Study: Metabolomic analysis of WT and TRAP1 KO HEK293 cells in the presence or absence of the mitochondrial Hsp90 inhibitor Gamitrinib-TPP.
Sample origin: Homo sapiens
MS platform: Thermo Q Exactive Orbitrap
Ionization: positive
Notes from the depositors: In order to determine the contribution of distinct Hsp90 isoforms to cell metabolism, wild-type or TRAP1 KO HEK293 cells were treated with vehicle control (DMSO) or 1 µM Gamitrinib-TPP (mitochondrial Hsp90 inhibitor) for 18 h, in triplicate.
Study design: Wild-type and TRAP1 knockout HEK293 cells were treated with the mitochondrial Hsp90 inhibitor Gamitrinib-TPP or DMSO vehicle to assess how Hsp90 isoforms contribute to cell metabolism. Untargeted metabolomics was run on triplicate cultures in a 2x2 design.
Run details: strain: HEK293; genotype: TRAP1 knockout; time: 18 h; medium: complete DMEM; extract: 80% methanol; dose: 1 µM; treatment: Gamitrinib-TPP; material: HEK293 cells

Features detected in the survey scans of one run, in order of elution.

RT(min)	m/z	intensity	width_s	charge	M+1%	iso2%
16.10	261.121	2.9e4	96	-	-	-
16.10	320.884	1.4e4	75	-	-	-
16.12	224.951	1.6e4	150	-	-	-
16.14	186.185	1.8e4	385	-	-	-
16.16	422.036	4.0e4	16	-	-	-
16.16	625.005	3.9e4	16	-	-	-
16.18	598.068	1.6e5	16	1	21	7
16.18	603.024	8.7e4	14	1	16	-
16.18	581.041	1.7e4	17	-	-	-
16.21	405.009	4.6e4	18	-	-	-
16.21	175.144	1.5e4	29	-	-	-
16.23	250.038	1.8e5	28	1	10	-
16.23	124.059	3.6e4	431	-	-	-
16.23	147.106	3.2e4	9	-	-	-
16.23	243.983	1.5e4	234	-	-	-
16.25	272.020	2.9e4	28	-	-	-
16.25	96.056	2.8e4	433	-	-	-
16.27	113.046	2.0e4	163	-	-	-
16.32	294.001	2.3e4	20	-	-	-
16.32	130.081	1.9e4	16	-	-	-
16.32	189.135	1.6e4	16	-	-	-
16.34	147.102	2.0e4	21	-	-	-
16.34	365.036	1.5e4	24	-	-	-
16.36	116.118	3.2e4	391	-	-	-
16.38	147.106	6.9e4	13	-	-	-
16.38	147.121	2.9e4	22	-	-	-
16.38	409.012	2.7e4	25	-	-	-
16.38	483.005	2.0e4	26	-	-	-
16.40	387.030	4.4e4	29	-	-	-
16.40	446.997	2.8e4	28	-	-	-
16.40	359.164	2.7e4	21	-	-	-
16.40	278.910	1.6e4	28	-	-	-
16.43	129.102	2.0e5	28	1	6	-
16.43	311.035	7.1e4	28	-	-	-
16.43	327.080	3.9e4	26	-	-	-
16.43	367.031	3.2e4	28	-	-	-
16.43	99.092	2.5e4	26	-	-	-
16.43	358.200	2.4e4	22	-	-	-
16.43	229.103	1.8e4	30	-	-	-
16.43	136.022	1.7e4	386	-	-	-
